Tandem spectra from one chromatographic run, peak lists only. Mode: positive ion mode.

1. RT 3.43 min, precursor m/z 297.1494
x=107.049 y=1835; x=157.106 y=1835; x=167.143 y=1627; x=199.069 y=1656; x=211.074 y=9999;
x=225.090 y=1671; x=237.093 y=4821; x=279.138 y=9125; x=295.153 y=1775; x=297.151 y=5297

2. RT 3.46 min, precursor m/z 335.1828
x=137.062 y=2289; x=167.072 y=2656; x=181.042 y=1555; x=183.115 y=1987; x=201.125 y=2656;
x=210.878 y=1900; x=247.102 y=1922; x=253.179 y=1404; x=315.275 y=2095; x=335.181 y=9999

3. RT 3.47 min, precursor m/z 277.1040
x=107.089 y=492; x=123.076 y=551; x=125.052 y=536; x=197.115 y=790; x=205.092 y=633;
x=232.168 y=514; x=258.142 y=536; x=260.167 y=730; x=261.128 y=514; x=277.104 y=9999

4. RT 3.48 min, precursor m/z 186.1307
x=95.086 y=3427; x=99.079 y=1626; x=109.061 y=1908; x=120.047 y=636; x=124.985 y=742;
x=127.095 y=1802; x=145.960 y=2614; x=163.115 y=9999; x=168.107 y=1484; x=186.132 y=8622

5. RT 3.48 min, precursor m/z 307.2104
x=110.074 y=1981; x=128.081 y=2469; x=151.076 y=1830; x=171.015 y=7958; x=183.105 y=3293;
x=189.156 y=1799; x=199.060 y=1950; x=247.175 y=2651; x=305.136 y=2378; x=307.208 y=9999

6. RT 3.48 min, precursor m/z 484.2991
x=165.054 y=918; x=257.081 y=968; x=258.154 y=931; x=464.267 y=943; x=465.250 y=1489;
x=466.194 y=1005; x=466.288 y=1564; x=481.287 y=1476; x=482.280 y=1972; x=484.302 y=9999

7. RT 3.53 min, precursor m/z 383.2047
x=143.099 y=2483; x=175.043 y=2422; x=183.103 y=2391; x=263.124 y=2546; x=308.217 y=2515;
x=323.189 y=2763; x=363.209 y=2980; x=381.185 y=5622; x=381.231 y=8040; x=383.206 y=9999

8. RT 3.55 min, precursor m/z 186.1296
x=107.084 y=2272; x=125.096 y=2005; x=141.129 y=2005; x=154.056 y=1416; x=159.103 y=1918;
x=163.116 y=9999; x=164.118 y=1416; x=169.128 y=1504; x=181.123 y=1858; x=186.129 y=6635

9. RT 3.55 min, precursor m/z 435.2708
x=119.086 y=1601; x=167.078 y=1836; x=171.122 y=1562; x=209.114 y=2207; x=241.158 y=1816;
x=249.153 y=2324; x=425.687 y=2012; x=433.220 y=1680; x=433.259 y=1543; x=435.269 y=9999

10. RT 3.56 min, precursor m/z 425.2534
x=95.049 y=2181; x=109.099 y=2524; x=153.090 y=1814; x=173.093 y=2157; x=178.090 y=2793;
x=201.126 y=1814; x=307.189 y=2035; x=365.207 y=2059; x=423.233 y=2353; x=425.256 y=9999

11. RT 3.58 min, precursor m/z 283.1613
x=97.038 y=1412; x=125.059 y=1224; x=127.110 y=1299; x=130.981 y=1356; x=132.106 y=1299;
x=161.059 y=1167; x=165.117 y=1299; x=165.168 y=1694; x=213.214 y=1770; x=223.129 y=9999

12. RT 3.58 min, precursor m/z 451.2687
x=251.118 y=732; x=270.091 y=740; x=335.146 y=1260; x=393.212 y=826; x=434.272 y=766;
x=435.257 y=987; x=449.184 y=851; x=449.213 y=1200; x=449.248 y=1693; x=451.264 y=9999

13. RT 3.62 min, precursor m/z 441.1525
x=120.079 y=868; x=121.102 y=773; x=161.092 y=792; x=195.101 y=897; x=209.120 y=1365;
x=267.115 y=859; x=276.117 y=935; x=439.235 y=1842; x=439.268 y=1126; x=441.153 y=9999

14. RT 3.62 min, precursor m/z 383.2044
x=123.041 y=6259; x=189.124 y=1489; x=213.184 y=1629; x=277.290 y=1670; x=283.153 y=1750;
x=301.190 y=1731; x=349.196 y=2556; x=365.261 y=2274; x=381.225 y=3078; x=383.202 y=9999

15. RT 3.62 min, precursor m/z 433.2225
x=179.001 y=5288; x=190.067 y=4311; x=195.071 y=5517; x=232.136 y=5288; x=293.213 y=5864;
x=379.187 y=5117; x=396.221 y=4711; x=415.215 y=4885; x=430.252 y=5629; x=433.219 y=9999

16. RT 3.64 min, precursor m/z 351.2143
x=125.099 y=489; x=165.092 y=553; x=173.126 y=592; x=177.098 y=400; x=225.121 y=355;
x=315.201 y=602; x=333.207 y=716; x=335.230 y=400; x=349.197 y=3554; x=351.212 y=9999

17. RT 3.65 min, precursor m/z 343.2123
x=143.111 y=5600; x=160.063 y=3935; x=163.077 y=9999; x=164.081 y=5322; x=177.090 y=7314;
x=181.043 y=7821; x=233.161 y=4397; x=271.165 y=3982; x=291.198 y=7821; x=325.147 y=3889

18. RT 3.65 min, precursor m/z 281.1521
x=108.059 y=2866; x=177.097 y=2724; x=189.094 y=2401; x=197.058 y=3835; x=217.135 y=2759;
x=219.087 y=2580; x=247.163 y=2438; x=259.114 y=2365; x=279.144 y=5771; x=281.149 y=9999

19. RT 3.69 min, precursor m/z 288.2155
x=134.101 y=6432; x=137.096 y=4404; x=153.128 y=5106; x=155.017 y=5595; x=171.015 y=8532;
x=173.077 y=4617; x=223.118 y=5034; x=227.133 y=9999; x=229.180 y=4477; x=249.121 y=4825

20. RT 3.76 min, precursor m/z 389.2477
x=95.084 y=1798; x=99.083 y=1798; x=135.116 y=1474; x=150.140 y=1495; x=261.220 y=1777;
x=335.224 y=1859; x=352.246 y=1616; x=354.261 y=2081; x=387.235 y=2121; x=389.248 y=9999

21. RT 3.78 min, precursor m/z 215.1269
x=107.087 y=1186; x=109.100 y=2912; x=124.083 y=1266; x=151.073 y=1898; x=151.112 y=2673;
x=169.124 y=3686; x=181.117 y=1171; x=197.112 y=1171; x=197.150 y=1218; x=215.124 y=9999

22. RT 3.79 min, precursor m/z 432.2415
x=121.067 y=2763; x=147.123 y=2423; x=182.115 y=2866; x=209.079 y=2491; x=258.236 y=2558;
x=282.118 y=2593; x=295.193 y=3003; x=349.109 y=2900; x=414.238 y=3037; x=432.242 y=9999

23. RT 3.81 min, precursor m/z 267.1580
x=98.984 y=5509; x=125.057 y=6528; x=181.130 y=6123; x=190.976 y=7447; x=202.134 y=5102;
x=207.133 y=6633; x=239.996 y=4897; x=245.052 y=6428; x=249.143 y=9999; x=261.043 y=7756

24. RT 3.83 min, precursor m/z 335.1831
x=86.099 y=1290; x=109.103 y=1182; x=152.081 y=1074; x=170.123 y=1005; x=193.123 y=1033;
x=209.154 y=1033; x=290.178 y=2636; x=299.169 y=1305; x=333.203 y=1399; x=335.187 y=9999

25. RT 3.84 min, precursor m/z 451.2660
x=139.038 y=765; x=141.087 y=745; x=160.117 y=705; x=209.085 y=735; x=431.221 y=814;
x=433.255 y=874; x=449.213 y=1321; x=449.252 y=2690; x=449.298 y=973; x=451.265 y=9999

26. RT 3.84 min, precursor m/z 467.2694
x=125.099 y=1032; x=139.050 y=970; x=179.071 y=1146; x=250.116 y=1207; x=351.177 y=991;
x=447.257 y=929; x=449.250 y=1372; x=450.254 y=939; x=465.252 y=3437; x=467.270 y=9999

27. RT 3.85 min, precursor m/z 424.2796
x=108.091 y=1002; x=127.074 y=957; x=156.080 y=1621; x=239.938 y=980; x=274.186 y=878;
x=346.323 y=912; x=363.227 y=1317; x=380.159 y=856; x=422.255 y=1914; x=424.275 y=9999

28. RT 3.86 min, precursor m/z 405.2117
x=189.114 y=4558; x=206.101 y=4558; x=217.109 y=4558; x=227.127 y=9999; x=234.157 y=4045;
x=245.136 y=6279; x=257.190 y=3906; x=387.213 y=8188; x=403.190 y=6230; x=405.215 y=5302

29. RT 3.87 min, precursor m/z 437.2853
x=102.061 y=452; x=149.133 y=467; x=177.165 y=447; x=265.146 y=560; x=417.233 y=627;
x=419.271 y=509; x=435.190 y=673; x=435.238 y=2148; x=435.263 y=2363; x=437.291 y=9999

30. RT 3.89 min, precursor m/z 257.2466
x=103.079 y=943; x=149.134 y=1608; x=151.148 y=1478; x=164.121 y=1330; x=185.095 y=1183;
x=197.170 y=961; x=203.025 y=1053; x=221.126 y=1498; x=240.195 y=1183; x=257.244 y=9999

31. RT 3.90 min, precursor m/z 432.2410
x=126.065 y=1814; x=127.039 y=1897; x=240.103 y=1897; x=241.106 y=3423; x=311.215 y=2536;
x=361.276 y=2330; x=379.280 y=2351; x=397.306 y=2391; x=414.240 y=3752; x=432.243 y=9999

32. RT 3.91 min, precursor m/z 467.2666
x=139.052 y=1850; x=163.034 y=1083; x=175.109 y=966; x=207.111 y=1932; x=251.125 y=5541;
x=251.159 y=885; x=309.164 y=885; x=450.260 y=1222; x=465.250 y=3759; x=467.269 y=9999

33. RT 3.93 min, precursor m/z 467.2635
x=163.075 y=1448; x=167.071 y=1805; x=251.169 y=1550; x=293.141 y=1396; x=421.264 y=1312;
x=433.254 y=1584; x=449.244 y=1413; x=449.298 y=1312; x=465.254 y=6523; x=467.266 y=9999

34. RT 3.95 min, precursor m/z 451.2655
x=235.096 y=643; x=236.102 y=707; x=266.153 y=715; x=311.233 y=596; x=349.189 y=643;
x=393.213 y=754; x=433.248 y=675; x=434.258 y=786; x=449.249 y=4187; x=451.264 y=9999

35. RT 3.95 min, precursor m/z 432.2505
x=95.087 y=5189; x=173.117 y=5676; x=223.094 y=5245; x=233.075 y=7566; x=245.144 y=6919;
x=264.153 y=4378; x=312.238 y=4973; x=396.279 y=4865; x=414.235 y=4865; x=432.254 y=9999

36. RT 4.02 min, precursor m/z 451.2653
x=223.133 y=718; x=279.163 y=745; x=327.156 y=675; x=335.181 y=987; x=377.185 y=918;
x=393.226 y=1013; x=398.208 y=727; x=428.200 y=727; x=449.247 y=5898; x=451.265 y=9999

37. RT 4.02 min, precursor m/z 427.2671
x=107.088 y=1772; x=140.057 y=1312; x=167.060 y=1299; x=173.129 y=1015; x=221.112 y=1028;
x=224.204 y=1123; x=227.127 y=1501; x=377.269 y=1434; x=425.293 y=1394; x=427.267 y=9999

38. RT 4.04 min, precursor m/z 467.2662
x=139.051 y=749; x=209.117 y=1061; x=227.132 y=774; x=251.125 y=3064; x=350.170 y=749;
x=407.209 y=766; x=449.261 y=2214; x=450.263 y=1288; x=465.255 y=3484; x=467.268 y=9999

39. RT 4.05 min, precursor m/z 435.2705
x=227.130 y=501; x=245.143 y=532; x=253.176 y=429; x=262.116 y=445; x=286.116 y=450;
x=399.259 y=552; x=401.221 y=475; x=433.227 y=818; x=433.254 y=1784; x=435.270 y=9999

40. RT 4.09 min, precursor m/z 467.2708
x=171.104 y=503; x=188.078 y=626; x=251.123 y=1483; x=271.182 y=558; x=429.235 y=533;
x=431.272 y=503; x=432.263 y=650; x=449.266 y=2262; x=465.272 y=1888; x=467.271 y=9999

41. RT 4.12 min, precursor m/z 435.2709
x=111.082 y=366; x=125.099 y=379; x=224.125 y=342; x=261.108 y=375; x=319.163 y=440;
x=323.147 y=359; x=401.226 y=965; x=417.255 y=428; x=433.252 y=1426; x=435.269 y=9999

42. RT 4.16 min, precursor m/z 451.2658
x=101.062 y=1045; x=109.103 y=1036; x=118.084 y=804; x=251.121 y=2348; x=278.108 y=875;
x=335.187 y=804; x=394.218 y=795; x=433.264 y=1116; x=449.252 y=5419; x=451.264 y=9999

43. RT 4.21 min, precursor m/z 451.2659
x=155.072 y=915; x=191.073 y=869; x=227.093 y=869; x=291.152 y=1147; x=313.188 y=892;
x=319.210 y=1506; x=338.181 y=1089; x=433.261 y=1865; x=449.253 y=7441; x=451.267 y=9999

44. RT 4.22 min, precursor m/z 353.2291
x=183.054 y=365; x=189.128 y=338; x=196.104 y=424; x=229.123 y=334; x=230.143 y=379;
x=317.130 y=370; x=335.187 y=338; x=335.230 y=415; x=351.210 y=2624; x=353.227 y=9999

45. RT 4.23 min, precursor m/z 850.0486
x=167.064 y=1089; x=207.067 y=1293; x=210.089 y=987; x=259.950 y=1059; x=371.146 y=1069;
x=563.958 y=967; x=675.986 y=1048; x=808.011 y=9999; x=808.996 y=2688; x=850.054 y=4206

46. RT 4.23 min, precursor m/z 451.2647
x=178.059 y=1279; x=223.134 y=1595; x=225.082 y=1122; x=243.142 y=1153; x=267.161 y=1090;
x=332.132 y=1122; x=435.266 y=1138; x=444.183 y=1263; x=449.253 y=6635; x=451.263 y=9999

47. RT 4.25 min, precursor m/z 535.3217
x=170.077 y=810; x=190.088 y=712; x=211.136 y=741; x=214.139 y=870; x=261.117 y=761;
x=481.295 y=879; x=520.323 y=721; x=532.284 y=1087; x=533.314 y=3261; x=535.318 y=9999

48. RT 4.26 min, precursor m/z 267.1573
x=95.082 y=1020; x=101.026 y=1088; x=156.085 y=1224; x=168.059 y=1548; x=184.106 y=2313;
x=211.118 y=1514; x=226.025 y=1327; x=249.162 y=1157; x=251.167 y=1377; x=267.161 y=9999

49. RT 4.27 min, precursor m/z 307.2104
x=99.047 y=2492; x=149.096 y=2180; x=174.015 y=2149; x=226.090 y=2212; x=239.116 y=2430;
x=257.248 y=2242; x=287.221 y=2741; x=290.157 y=2834; x=291.189 y=3022; x=307.213 y=9999

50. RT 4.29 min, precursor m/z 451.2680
x=189.118 y=1302; x=227.137 y=3957; x=228.139 y=835; x=245.149 y=9999; x=247.162 y=1074;
x=397.233 y=1510; x=415.250 y=5781; x=449.267 y=1236; x=449.311 y=1418; x=451.273 y=2502

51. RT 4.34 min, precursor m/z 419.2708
x=155.080 y=8426; x=161.060 y=8614; x=165.062 y=7778; x=168.114 y=6947; x=191.072 y=7131;
x=227.119 y=9632; x=246.147 y=8149; x=261.156 y=9999; x=278.157 y=7408; x=417.262 y=8520

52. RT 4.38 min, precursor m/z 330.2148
x=127.075 y=1976; x=165.096 y=869; x=175.003 y=857; x=189.131 y=1047; x=265.223 y=893;
x=277.215 y=833; x=286.221 y=1095; x=307.214 y=964; x=314.270 y=952; x=330.217 y=9999

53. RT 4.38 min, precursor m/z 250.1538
x=149.133 y=2676; x=161.103 y=2973; x=175.115 y=2416; x=182.095 y=2119; x=205.147 y=2081;
x=207.078 y=1747; x=208.102 y=1710; x=209.090 y=3198; x=239.041 y=2156; x=250.156 y=9999

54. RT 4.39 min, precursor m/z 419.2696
x=83.048 y=3184; x=167.068 y=3037; x=183.108 y=3408; x=247.129 y=4888; x=285.186 y=3184;
x=383.242 y=3778; x=401.245 y=3110; x=417.219 y=3852; x=417.265 y=4037; x=419.273 y=9999

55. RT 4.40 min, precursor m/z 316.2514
x=81.067 y=3116; x=109.112 y=2943; x=135.109 y=3028; x=149.057 y=9999; x=175.081 y=3289;
x=198.089 y=2725; x=257.164 y=3289; x=276.076 y=2855; x=285.101 y=2682; x=298.150 y=4284

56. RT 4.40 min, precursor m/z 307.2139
x=121.022 y=3349; x=151.085 y=3061; x=171.015 y=9999; x=185.126 y=2917; x=189.110 y=3205;
x=223.123 y=5595; x=241.111 y=3110; x=271.203 y=5502; x=305.167 y=3635; x=307.216 y=9091

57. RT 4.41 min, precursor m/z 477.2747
x=193.117 y=2367; x=201.133 y=3053; x=211.135 y=2462; x=217.091 y=3364; x=363.177 y=2523;
x=407.184 y=2679; x=443.326 y=2555; x=457.247 y=2430; x=458.255 y=3241; x=475.288 y=9999

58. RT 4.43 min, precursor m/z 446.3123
x=110.070 y=1247; x=156.078 y=9999; x=157.081 y=1399; x=227.133 y=445; x=257.157 y=407;
x=375.230 y=433; x=427.223 y=475

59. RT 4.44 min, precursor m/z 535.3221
x=99.042 y=4474; x=163.081 y=2773; x=177.053 y=4612; x=207.140 y=2279; x=249.139 y=2965;
x=272.198 y=2197; x=333.163 y=2965; x=351.224 y=2856; x=516.313 y=3213; x=533.319 y=9999

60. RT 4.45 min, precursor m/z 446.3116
x=99.046 y=633; x=156.077 y=9999; x=191.099 y=696; x=211.090 y=660; x=257.134 y=705;
x=259.144 y=669; x=313.119 y=669; x=393.273 y=1294; x=412.276 y=651; x=446.316 y=749

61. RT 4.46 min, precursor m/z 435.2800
x=199.168 y=591; x=219.207 y=898; x=237.224 y=2253; x=255.233 y=9999; x=256.231 y=1545;
x=375.216 y=491; x=399.265 y=636; x=433.209 y=736; x=433.260 y=1177; x=433.301 y=1311

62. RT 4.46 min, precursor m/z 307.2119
x=97.061 y=1982; x=101.057 y=2252; x=138.013 y=2102; x=147.115 y=2042; x=153.002 y=2042;
x=171.013 y=3154; x=172.019 y=2132; x=207.107 y=2042; x=288.188 y=2012; x=307.214 y=9999

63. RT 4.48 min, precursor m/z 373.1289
x=139.070 y=1046; x=149.059 y=1290; x=193.122 y=1087; x=210.086 y=1305; x=247.161 y=1059;
x=319.222 y=1033; x=329.101 y=2079; x=341.079 y=1535; x=343.079 y=1494; x=373.132 y=9999

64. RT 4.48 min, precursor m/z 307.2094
x=107.064 y=2761; x=122.010 y=1617; x=145.091 y=1418; x=171.012 y=2488; x=187.017 y=1493;
x=232.175 y=1666; x=239.109 y=2959; x=272.113 y=1766; x=289.183 y=1418; x=307.208 y=9999

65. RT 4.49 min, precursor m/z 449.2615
x=116.074 y=828; x=139.114 y=1043; x=193.170 y=936; x=245.151 y=860; x=335.190 y=957;
x=433.286 y=946; x=447.237 y=2915; x=447.286 y=1936; x=447.329 y=1462; x=449.264 y=9999

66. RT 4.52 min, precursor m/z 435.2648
x=132.061 y=829; x=227.131 y=1999; x=233.154 y=787; x=335.195 y=818; x=387.211 y=808;
x=417.211 y=746; x=418.255 y=777; x=433.215 y=1005; x=433.250 y=3730; x=435.270 y=9999

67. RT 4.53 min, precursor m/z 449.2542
x=241.143 y=5785; x=245.144 y=9999; x=274.132 y=4080; x=349.193 y=4035; x=387.216 y=4349;
x=389.199 y=6638; x=411.249 y=4979; x=429.237 y=5203; x=430.246 y=6728; x=447.257 y=5740

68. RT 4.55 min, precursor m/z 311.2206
x=126.102 y=4235; x=139.111 y=4081; x=211.165 y=5253; x=275.200 y=6172; x=277.209 y=5967;
x=291.199 y=5000; x=293.203 y=9999; x=294.219 y=4897; x=295.197 y=4540; x=295.223 y=8418

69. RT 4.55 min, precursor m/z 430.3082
x=149.090 y=1512; x=156.083 y=2510; x=207.141 y=2010; x=228.998 y=1734; x=377.264 y=1587;
x=380.287 y=1550; x=394.271 y=1642; x=395.276 y=9999; x=396.285 y=2380; x=430.304 y=6401

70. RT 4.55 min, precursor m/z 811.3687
x=171.119 y=2219; x=233.027 y=7206; x=240.106 y=2519; x=243.045 y=9999; x=244.050 y=3808;
x=261.053 y=2959; x=359.057 y=3972; x=360.070 y=2932; x=419.235 y=2329; x=539.099 y=3288

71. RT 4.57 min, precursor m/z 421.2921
x=159.077 y=531; x=174.987 y=517; x=209.120 y=524; x=233.139 y=665; x=235.136 y=564;
x=290.212 y=497; x=351.208 y=524; x=419.246 y=1383; x=419.271 y=1189; x=421.294 y=9999

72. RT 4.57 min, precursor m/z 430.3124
x=97.065 y=3642; x=123.079 y=2812; x=151.116 y=2556; x=213.154 y=2876; x=274.156 y=2619;
x=377.261 y=5014; x=395.282 y=9999; x=412.194 y=2459; x=412.281 y=2491; x=428.240 y=2812

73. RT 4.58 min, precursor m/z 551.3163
x=137.099 y=2829; x=175.124 y=3059; x=240.127 y=2895; x=335.183 y=6415; x=347.178 y=2829;
x=435.234 y=4277; x=549.288 y=4243; x=549.319 y=4868; x=549.342 y=4736; x=551.310 y=9999

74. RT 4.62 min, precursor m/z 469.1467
x=125.098 y=1089; x=140.071 y=1587; x=144.106 y=1426; x=166.053 y=1074; x=233.072 y=1330;
x=240.162 y=1218; x=241.177 y=1089; x=258.177 y=1346; x=467.262 y=3044; x=469.144 y=9999

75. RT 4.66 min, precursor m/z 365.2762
x=80.022 y=1229; x=91.052 y=1257; x=99.085 y=1188; x=113.077 y=1146; x=176.158 y=1105;
x=211.046 y=1202; x=308.264 y=1257; x=346.131 y=1146; x=363.182 y=1671; x=365.278 y=9999

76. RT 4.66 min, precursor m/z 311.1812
x=139.110 y=1965; x=179.179 y=922; x=192.186 y=1167; x=195.062 y=983; x=215.182 y=983;
x=234.193 y=922; x=293.209 y=3918; x=295.144 y=922; x=309.202 y=1511; x=311.186 y=9999

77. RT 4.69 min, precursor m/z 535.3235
x=105.071 y=1449; x=152.074 y=1434; x=184.071 y=9999; x=393.232 y=1691; x=419.239 y=1534;
x=501.313 y=1548; x=518.326 y=6406; x=519.312 y=1804; x=533.306 y=4531; x=535.325 y=9301

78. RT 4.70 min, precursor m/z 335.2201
x=107.048 y=206; x=120.080 y=191; x=123.115 y=239; x=131.082 y=206; x=151.096 y=242;
x=189.124 y=209; x=201.125 y=218; x=274.191 y=224; x=317.213 y=253; x=335.218 y=9999

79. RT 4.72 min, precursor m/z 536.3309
x=127.115 y=3670; x=143.103 y=5848; x=181.093 y=3670; x=184.073 y=8264; x=293.136 y=3710;
x=335.190 y=5204; x=419.236 y=6210; x=477.292 y=4194; x=518.331 y=9999; x=533.257 y=4599

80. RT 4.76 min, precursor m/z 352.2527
x=110.070 y=2693; x=123.041 y=2524; x=163.114 y=4006; x=195.095 y=2390; x=215.103 y=2357;
x=222.061 y=3300; x=301.170 y=2727; x=333.203 y=3029; x=334.229 y=2221; x=352.256 y=9999

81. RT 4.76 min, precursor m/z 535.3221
x=184.073 y=2358; x=279.141 y=2395; x=351.213 y=1865; x=419.257 y=2431; x=425.257 y=1774;
x=518.319 y=3747; x=519.343 y=2651; x=533.315 y=4130; x=533.375 y=1737; x=535.324 y=9999

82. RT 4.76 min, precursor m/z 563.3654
x=126.068 y=519; x=232.145 y=600; x=274.278 y=539; x=360.258 y=526; x=371.153 y=661;
x=509.340 y=607; x=515.323 y=560; x=528.294 y=593; x=561.334 y=3222; x=563.371 y=9999

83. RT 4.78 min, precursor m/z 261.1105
x=121.094 y=3005; x=175.142 y=1908; x=184.076 y=1648; x=205.116 y=1069; x=225.148 y=1618;
x=248.974 y=1445; x=259.202 y=1994; x=259.243 y=1532; x=261.107 y=9999

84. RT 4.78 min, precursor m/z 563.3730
x=110.067 y=459; x=170.059 y=543; x=233.160 y=465; x=363.203 y=1143; x=371.173 y=543;
x=379.201 y=459; x=554.244 y=530; x=560.332 y=1020; x=561.337 y=2209; x=563.367 y=9999

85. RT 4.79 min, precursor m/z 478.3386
x=123.042 y=5277; x=123.080 y=6460; x=125.062 y=6043; x=127.119 y=5277; x=173.099 y=5349;
x=179.114 y=5277; x=275.083 y=5210; x=441.288 y=5626; x=461.307 y=9999; x=462.323 y=7015

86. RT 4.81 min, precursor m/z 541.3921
x=84.080 y=5000; x=125.100 y=7143; x=175.136 y=5605; x=191.147 y=9999; x=223.136 y=5219;
x=227.161 y=5165; x=233.174 y=5771; x=261.116 y=5331; x=309.147 y=5331; x=539.280 y=8627

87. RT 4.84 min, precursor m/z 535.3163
x=95.026 y=2109; x=227.127 y=2488; x=236.069 y=1872; x=237.165 y=1754; x=277.170 y=2037;
x=301.159 y=1730; x=309.159 y=2132; x=518.318 y=1848; x=533.314 y=8031; x=535.321 y=9999

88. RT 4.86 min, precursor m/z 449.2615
x=121.042 y=1185; x=233.111 y=817; x=239.134 y=796; x=349.236 y=878; x=365.119 y=889;
x=431.244 y=1941; x=432.257 y=1185; x=447.224 y=950; x=447.281 y=2145; x=449.258 y=9999

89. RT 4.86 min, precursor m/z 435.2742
x=170.087 y=1761; x=181.083 y=1609; x=189.114 y=2196; x=223.134 y=1651; x=255.232 y=7914;
x=295.167 y=2261; x=403.105 y=2152; x=433.253 y=5849; x=433.289 y=5629; x=435.277 y=9999

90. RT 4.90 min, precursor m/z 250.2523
x=103.139 y=442; x=158.942 y=1105; x=181.090 y=976; x=191.104 y=700; x=193.082 y=552;
x=215.183 y=829; x=223.055 y=2191; x=233.119 y=884; x=250.255 y=9999

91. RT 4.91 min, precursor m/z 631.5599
x=93.071 y=890; x=280.263 y=1416; x=298.273 y=2417; x=316.286 y=9999; x=317.298 y=2063;
x=321.227 y=991; x=335.209 y=1244; x=338.267 y=1031; x=417.228 y=1527; x=421.196 y=1011

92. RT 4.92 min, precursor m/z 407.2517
x=99.047 y=1108; x=111.124 y=1265; x=116.075 y=1250; x=121.041 y=2741; x=291.115 y=1065;
x=389.242 y=4218; x=390.264 y=1207; x=405.163 y=1278; x=405.262 y=2457; x=407.251 y=9999

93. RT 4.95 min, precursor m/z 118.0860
x=117.939 y=1383; x=118.086 y=9999; x=118.121 y=2282; x=118.406 y=997

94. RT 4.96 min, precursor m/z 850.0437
x=228.913 y=912; x=246.921 y=975; x=248.922 y=1494; x=254.242 y=832; x=297.927 y=1047;
x=563.961 y=1207; x=675.993 y=2780; x=807.996 y=9999; x=808.997 y=2110; x=850.047 y=4257

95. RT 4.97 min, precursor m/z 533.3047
x=175.086 y=4206; x=209.157 y=4163; x=277.141 y=6864; x=311.223 y=3777; x=335.207 y=5236;
x=337.099 y=4634; x=391.208 y=4506; x=517.308 y=8240; x=531.297 y=9999; x=531.351 y=5967

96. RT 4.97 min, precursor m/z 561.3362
x=163.071 y=2184; x=199.137 y=2049; x=227.131 y=1897; x=249.142 y=2470; x=267.159 y=2395;
x=279.194 y=2221; x=373.230 y=1877; x=527.321 y=1763; x=559.320 y=4885; x=561.331 y=9999

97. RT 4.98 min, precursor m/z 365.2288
x=170.080 y=738; x=171.082 y=471; x=212.128 y=478; x=224.130 y=895; x=229.199 y=560;
x=238.142 y=499; x=348.253 y=9999; x=349.255 y=806; x=363.212 y=492; x=365.233 y=1236

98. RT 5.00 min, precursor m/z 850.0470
x=272.257 y=1088; x=317.937 y=986; x=583.974 y=1321; x=655.986 y=1219; x=675.994 y=864;
x=808.000 y=9999; x=809.003 y=1595; x=810.007 y=894; x=847.470 y=1332; x=850.045 y=5273

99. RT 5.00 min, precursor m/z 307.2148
x=133.102 y=3029; x=162.139 y=3120; x=171.015 y=3696; x=223.118 y=5820; x=229.199 y=4665;
x=259.208 y=2939; x=264.237 y=2878; x=287.202 y=9999; x=288.202 y=4243; x=307.210 y=9667

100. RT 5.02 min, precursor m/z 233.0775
x=110.105 y=310; x=163.152 y=1045; x=233.077 y=9999

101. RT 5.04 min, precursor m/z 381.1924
x=105.036 y=6582; x=109.071 y=5732; x=122.110 y=5607; x=137.095 y=7987; x=149.060 y=9635;
x=215.128 y=5914; x=334.241 y=5914; x=361.240 y=6400; x=365.265 y=5732; x=379.244 y=9999

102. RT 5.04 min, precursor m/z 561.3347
x=100.046 y=1831; x=131.132 y=1991; x=229.095 y=1601; x=265.134 y=2197; x=277.176 y=1784;
x=279.151 y=2197; x=363.207 y=1784; x=447.260 y=2700; x=559.319 y=4689; x=561.326 y=9999

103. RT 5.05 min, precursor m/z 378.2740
x=88.035 y=7140; x=99.043 y=8568; x=121.064 y=7855; x=121.100 y=7549; x=128.114 y=8468;
x=155.114 y=9999; x=201.147 y=7649; x=239.236 y=7855; x=323.266 y=7343; x=359.261 y=8568

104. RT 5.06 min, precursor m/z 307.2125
x=92.059 y=1935; x=113.099 y=1783; x=121.013 y=3794; x=141.086 y=1885; x=171.012 y=2563;
x=211.143 y=2210; x=223.117 y=2286; x=287.201 y=3718; x=287.276 y=4421; x=305.295 y=9999

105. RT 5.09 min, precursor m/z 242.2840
x=121.098 y=1102; x=205.207 y=743; x=207.137 y=717; x=226.109 y=186; x=226.249 y=784;
x=242.281 y=9999

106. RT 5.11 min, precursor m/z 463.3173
x=173.094 y=1378; x=229.200 y=1185; x=258.227 y=1244; x=264.266 y=1955; x=282.274 y=1792;
x=323.126 y=1363; x=445.304 y=2815; x=461.264 y=2207; x=461.288 y=2356; x=463.315 y=9999

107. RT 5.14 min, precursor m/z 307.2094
x=109.102 y=4344; x=117.090 y=3986; x=121.009 y=3748; x=123.082 y=4286; x=143.107 y=4820;
x=161.098 y=3986; x=186.085 y=3748; x=201.130 y=3748; x=223.117 y=9999; x=297.153 y=4524

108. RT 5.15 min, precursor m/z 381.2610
x=109.102 y=165; x=123.078 y=163; x=137.058 y=163; x=235.098 y=172; x=259.135 y=156;
x=263.138 y=198; x=334.145 y=185; x=344.258 y=214; x=379.246 y=588; x=381.259 y=9999

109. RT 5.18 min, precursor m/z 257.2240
x=117.091 y=893; x=167.050 y=550; x=170.192 y=1570; x=171.197 y=514; x=193.125 y=695;
x=196.166 y=415; x=196.205 y=469; x=213.202 y=975; x=240.207 y=415; x=257.222 y=9999

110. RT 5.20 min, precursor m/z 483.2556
x=119.084 y=1083; x=125.099 y=1557; x=127.075 y=1232; x=193.160 y=1335; x=195.103 y=2032;
x=267.126 y=1232; x=295.168 y=1246; x=337.207 y=1290; x=481.277 y=1187; x=483.252 y=9999

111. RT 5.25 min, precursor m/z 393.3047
x=95.083 y=1546; x=110.073 y=4818; x=125.099 y=2511; x=157.100 y=1967; x=189.123 y=2450;
x=225.105 y=1908; x=346.282 y=2511; x=353.158 y=1746; x=391.195 y=2049; x=393.300 y=9999

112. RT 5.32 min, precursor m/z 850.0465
x=543.950 y=613; x=563.966 y=623; x=675.978 y=1201; x=808.000 y=9999; x=809.003 y=1832;
x=850.052 y=3811

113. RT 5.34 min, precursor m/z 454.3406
x=95.086 y=487; x=143.109 y=575; x=204.193 y=569; x=207.079 y=468; x=250.150 y=455;
x=283.202 y=613; x=408.336 y=1036; x=409.321 y=733; x=446.262 y=518; x=454.342 y=9999

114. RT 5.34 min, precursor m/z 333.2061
x=171.143 y=4313; x=181.083 y=6012; x=187.163 y=4835; x=213.110 y=5358; x=273.208 y=4053;
x=297.247 y=3921; x=298.206 y=4053; x=314.226 y=7258; x=315.198 y=5686; x=331.190 y=9999

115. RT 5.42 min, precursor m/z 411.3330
x=127.047 y=3156; x=131.081 y=3076; x=135.075 y=3523; x=189.150 y=2873; x=259.165 y=2995;
x=326.012 y=2873; x=391.255 y=4858; x=409.226 y=5019; x=409.266 y=3239; x=411.335 y=9999

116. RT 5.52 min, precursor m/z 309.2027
x=95.085 y=1591; x=131.089 y=2065; x=155.002 y=2364; x=167.108 y=1841; x=286.121 y=1741;
x=288.141 y=1741; x=291.195 y=4727; x=293.174 y=2239; x=293.218 y=4479; x=309.198 y=9999

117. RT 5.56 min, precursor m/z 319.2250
x=123.080 y=500; x=125.063 y=438; x=152.146 y=486; x=192.112 y=493; x=224.081 y=575;
x=235.203 y=1061; x=284.207 y=459; x=301.204 y=1014; x=317.256 y=788; x=319.221 y=9999

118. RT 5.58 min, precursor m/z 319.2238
x=97.100 y=1165; x=165.169 y=1586; x=254.045 y=1440; x=263.236 y=2087; x=273.195 y=1133;
x=277.151 y=1149; x=281.257 y=1262; x=299.264 y=987; x=301.216 y=1149; x=319.222 y=9999

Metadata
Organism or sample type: Homo sapiens
Acquired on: maXis
Preparation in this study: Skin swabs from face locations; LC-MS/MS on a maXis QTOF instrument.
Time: end of washout, week 4
Treatment: no cleanser (washout, water only)
Material: facial skin swab
Title: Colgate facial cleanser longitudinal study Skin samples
